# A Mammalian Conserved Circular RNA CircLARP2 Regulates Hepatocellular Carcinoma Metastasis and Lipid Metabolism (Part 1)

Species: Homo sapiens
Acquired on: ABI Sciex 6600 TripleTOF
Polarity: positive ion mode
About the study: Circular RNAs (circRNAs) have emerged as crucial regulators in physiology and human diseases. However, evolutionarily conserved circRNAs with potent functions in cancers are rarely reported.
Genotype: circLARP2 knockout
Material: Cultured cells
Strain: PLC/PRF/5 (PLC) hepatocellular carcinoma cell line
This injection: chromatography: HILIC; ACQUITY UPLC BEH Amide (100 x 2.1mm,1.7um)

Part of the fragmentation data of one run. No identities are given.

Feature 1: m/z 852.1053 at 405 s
[851.7625,6] [851.9348,24] [852.1070,100] [852.2095,18] [852.3286,18]
[852.4270,12] [852.5173,6]

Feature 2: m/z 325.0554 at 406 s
[110.0672,100] [126.0518,100] [136.0576,100] [138.0597,100]

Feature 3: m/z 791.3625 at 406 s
[623.2626,100] [788.8914,100]

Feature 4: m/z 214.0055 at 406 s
[59.0570,50] [110.0658,100] [110.0731,50] [111.0705,50] [111.0794,50]

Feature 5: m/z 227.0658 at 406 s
[69.0695,33] [83.0567,33] [84.0818,67] [110.0658,67] [121.9909,33]
[124.0874,100] [139.9949,33] [140.0099,67]

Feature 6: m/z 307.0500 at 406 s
[134.0148,100] [162.0088,100] [178.0126,100] [187.0412,100]

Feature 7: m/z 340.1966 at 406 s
[136.0510,33] [136.0658,33] [138.0498,67] [158.0571,33] [193.0931,33]
[193.1068,33] [235.1070,33] [239.0991,33] [239.1208,67] [281.1116,100]
[281.1281,100] [281.1399,33]

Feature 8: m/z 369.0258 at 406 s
[112.0828,9] [152.9788,9] [167.9977,19] [169.9962,100] [175.1147,9]
[178.0014,9] [178.0164,9] [180.9873,9] [191.0541,9] [199.9899,19]
[209.1300,9] [213.1176,9] [213.1360,28] [214.0088,38] [235.0186,9]
[236.0344,9] [237.0458,9] [252.0641,19] [253.9909,9] [254.1499,9]
[255.1456,9] [262.0352,9] [264.0454,9] [264.0591,9] [325.0617,9]
[351.9867,9]

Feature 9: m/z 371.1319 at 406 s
[57.0708,25] [83.0592,25] [97.0284,25] [110.0599,25] [129.0512,50]
[136.0592,25] [171.9917,25] [172.0047,100] [175.1166,25] [266.9923,25]

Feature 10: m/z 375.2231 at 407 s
[84.0831,100] [86.0961,100] [116.0735,100] [130.0429,100] [147.0686,100]
[147.1095,100] [156.0706,100] [168.9608,100] [260.2050,100]

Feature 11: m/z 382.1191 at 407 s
[130.0493,50] [149.9954,50] [169.0576,50] [183.0081,50] [195.0606,50]
[267.0543,50] [285.0600,100] [285.0695,50]

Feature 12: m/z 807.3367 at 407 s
[806.8640,11] [806.9478,6] [807.0475,11] [807.0955,6] [807.2272,6]
[807.3589,100] [807.4747,11] [807.7343,11]

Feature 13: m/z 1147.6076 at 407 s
[807.3270,7] [807.3589,7] [1147.6086,100]

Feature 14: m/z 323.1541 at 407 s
[84.0405,50] [122.0639,50] [126.0486,50] [138.0464,50] [166.0708,50]
[222.0948,50] [323.1542,100]

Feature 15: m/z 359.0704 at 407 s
[86.0947,33] [168.0031,67] [176.9923,33] [185.0631,33] [187.0603,67]
[194.9957,67] [195.0056,100] [195.0880,67] [205.0633,67] [300.1834,33]
[313.1188,33] [313.1487,33]

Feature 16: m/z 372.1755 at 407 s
[104.1029,100] [125.0016,50] [171.9935,50] [184.0761,100] [257.0975,50]
[327.0891,50]

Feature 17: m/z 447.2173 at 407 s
[115.0840,33] [203.1501,33] [244.1052,33] [273.1116,67] [447.2233,100]

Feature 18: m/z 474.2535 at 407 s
[116.0690,20] [129.0975,100] [212.1442,40] [213.0827,40] [230.1560,60]
[244.1645,20] [323.1718,40] [323.1870,40] [341.0061,20] [341.1852,20]
[359.2101,20] [377.1884,20] [426.1902,20] [444.1795,40] [444.1973,20]

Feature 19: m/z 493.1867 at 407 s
[493.1750,100] [493.1906,50] [493.2093,100] [493.2468,50]

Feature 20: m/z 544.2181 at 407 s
[296.0732,17] [388.9761,17] [389.0011,33] [455.1510,17] [544.2184,100]

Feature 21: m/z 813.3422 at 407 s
[272.1557,100]

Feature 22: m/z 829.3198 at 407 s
[813.3190,100]

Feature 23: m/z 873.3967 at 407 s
[872.9433,33] [873.0886,33] [873.2589,33] [873.3419,67] [873.3710,67]
[873.4042,100] [873.5371,33] [873.5745,67] [873.7198,100] [873.7531,67]
[873.7905,33]

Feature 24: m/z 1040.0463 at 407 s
[1036.7184,100]

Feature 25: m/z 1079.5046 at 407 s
[1016.8701,50] [1039.9741,100]

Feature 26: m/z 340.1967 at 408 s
[97.0270,33] [193.1087,67] [194.0296,33] [204.0724,33] [235.1155,33]
[239.1099,100] [239.1208,33] [281.1116,67] [281.1210,67]

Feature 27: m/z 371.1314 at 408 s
[101.0586,50] [129.0528,50] [136.0592,100] [136.0674,50] [171.9899,50]
[172.0101,100] [215.9558,50] [254.0446,50] [256.1723,50] [272.1673,50]
[354.2020,50] [354.2205,50] [371.1297,50]

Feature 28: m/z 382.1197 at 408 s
[138.0514,25] [183.0252,25] [195.0723,50] [267.0497,100] [267.0703,25]
[285.0742,50] [352.1316,25] [364.0816,25]

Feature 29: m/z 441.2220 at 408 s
[70.0646,50] [175.0868,50] [175.1221,100] [227.1069,100] [245.1052,50]
[249.0900,100] [258.1034,50] [320.0319,100] [381.1807,50] [411.1673,50]
[424.1909,50]

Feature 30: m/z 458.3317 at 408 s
[58.0633,25] [100.0792,50] [116.0720,25] [143.1129,25] [185.1606,25]
[227.1112,25] [343.1633,25] [399.2616,25] [458.3253,100]

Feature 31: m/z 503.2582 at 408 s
[178.1345,50] [503.2621,100]

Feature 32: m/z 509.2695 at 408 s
[170.0859,67] [281.1139,33] [299.1155,33] [299.1447,67] [341.1826,33]
[509.2726,100]

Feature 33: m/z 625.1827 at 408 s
[463.1453,6] [625.1863,100]

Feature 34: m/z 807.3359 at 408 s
[306.0353,5] [413.2071,5] [702.3583,15] [702.6823,5] [804.7855,5]
[807.3428,100]

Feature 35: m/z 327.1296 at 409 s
[84.0418,33] [98.9871,100] [110.0746,100] [144.0626,33] [156.0723,100]
[215.0275,33]

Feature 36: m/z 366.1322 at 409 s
[55.0153,12] [84.0418,24] [91.0242,12] [99.0277,12] [112.0367,12]
[116.0099,12] [117.0232,12] [117.0353,49] [122.0716,12] [130.0428,24]
[130.0588,37] [138.0481,12] [145.0357,12] [154.0634,24] [163.0370,12]
[202.0459,12] [204.0885,12] [217.9988,12] [220.0598,100] [234.0652,12]
[237.0868,12] [291.0988,12]

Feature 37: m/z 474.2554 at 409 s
[74.0567,12] [129.1007,100] [212.1422,12] [213.0847,12] [230.1368,12]
[230.1559,12] [244.1557,12] [281.1610,23] [323.1491,12] [323.1642,35]
[323.1819,12] [341.1903,12] [342.1383,12] [377.2020,12] [444.1942,23]
[474.2584,23]

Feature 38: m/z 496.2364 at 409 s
[253.0913,25] [271.0764,25] [283.1721,25] [283.1863,25] [355.1600,25]
[381.1752,75] [381.1916,50] [381.2163,25] [399.1632,50] [399.1969,75]
[496.2348,100]

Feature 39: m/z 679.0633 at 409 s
[70.0634,16] [219.0998,16] [310.0183,16] [350.0015,100] [350.0226,63]
[374.0047,16] [374.0346,32] [392.0251,16] [429.9931,16] [543.9823,32]
[544.0217,64] [578.2605,16] [609.1802,16] [643.0592,16] [679.0701,98]

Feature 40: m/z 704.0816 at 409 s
[250.0912,14] [357.0108,14] [357.0347,14] [367.9987,14] [386.0163,14]
[533.9963,29] [535.1009,14] [538.0206,14] [551.9955,14] [589.0936,14]
[686.3879,14] [687.0323,29] [687.0507,43] [687.0949,29] [687.1096,14]
[702.0975,14] [704.0909,100]

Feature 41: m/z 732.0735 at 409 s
[729.7352,100]

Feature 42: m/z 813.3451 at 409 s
[497.2370,7] [732.0641,7] [813.3510,100]

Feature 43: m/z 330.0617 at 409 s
[70.0623,100] [198.1146,100]

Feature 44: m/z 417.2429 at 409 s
[70.0623,67] [116.0660,33] [175.1186,67] [203.1442,33] [203.1562,33]
[215.1287,33] [288.1982,33] [399.2254,33] [417.2478,100]

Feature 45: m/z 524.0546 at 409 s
[136.0593,100] [232.0746,100] [411.1819,100]

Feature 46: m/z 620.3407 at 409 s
[70.0635,100] [104.0470,50] [181.1008,50] [201.1104,100] [326.1396,50]
[544.2976,50] [576.3198,100] [620.3440,50]

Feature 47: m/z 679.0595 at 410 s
[70.0647,19] [86.0909,19] [136.0610,19] [348.0565,19] [350.0045,100]
[350.0255,76] [374.0296,19] [392.0227,19] [416.0717,19] [428.0405,38]
[514.0474,19] [524.0454,19] [543.9927,57] [544.0124,38] [649.0854,38]
[649.1141,38] [649.1284,19] [679.0562,75]

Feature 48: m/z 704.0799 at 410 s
[250.0848,19] [250.1048,38] [339.9899,38] [357.0139,38] [375.0440,19]
[437.9559,19] [437.9706,19] [534.0001,19] [535.0885,19] [538.0082,19]
[551.9565,19] [551.9994,38] [552.0159,19] [569.0024,19] [668.2750,19]
[671.1042,19] [687.0146,19] [687.0330,38] [687.0551,100] [687.0809,76]
[687.1177,19] [688.0684,19] [688.1053,19] [704.0806,95]

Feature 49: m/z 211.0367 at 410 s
[44.0532,20] [84.0470,20] [85.0393,100] [113.0415,40]

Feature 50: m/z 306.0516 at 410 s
[84.0406,100] [186.1123,100]

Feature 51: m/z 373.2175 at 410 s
[70.0658,50] [115.0901,50] [136.0511,50] [138.0532,50] [171.1121,50]
[175.1279,100] [241.1308,50] [312.1526,50] [329.1869,100] [373.2174,50]
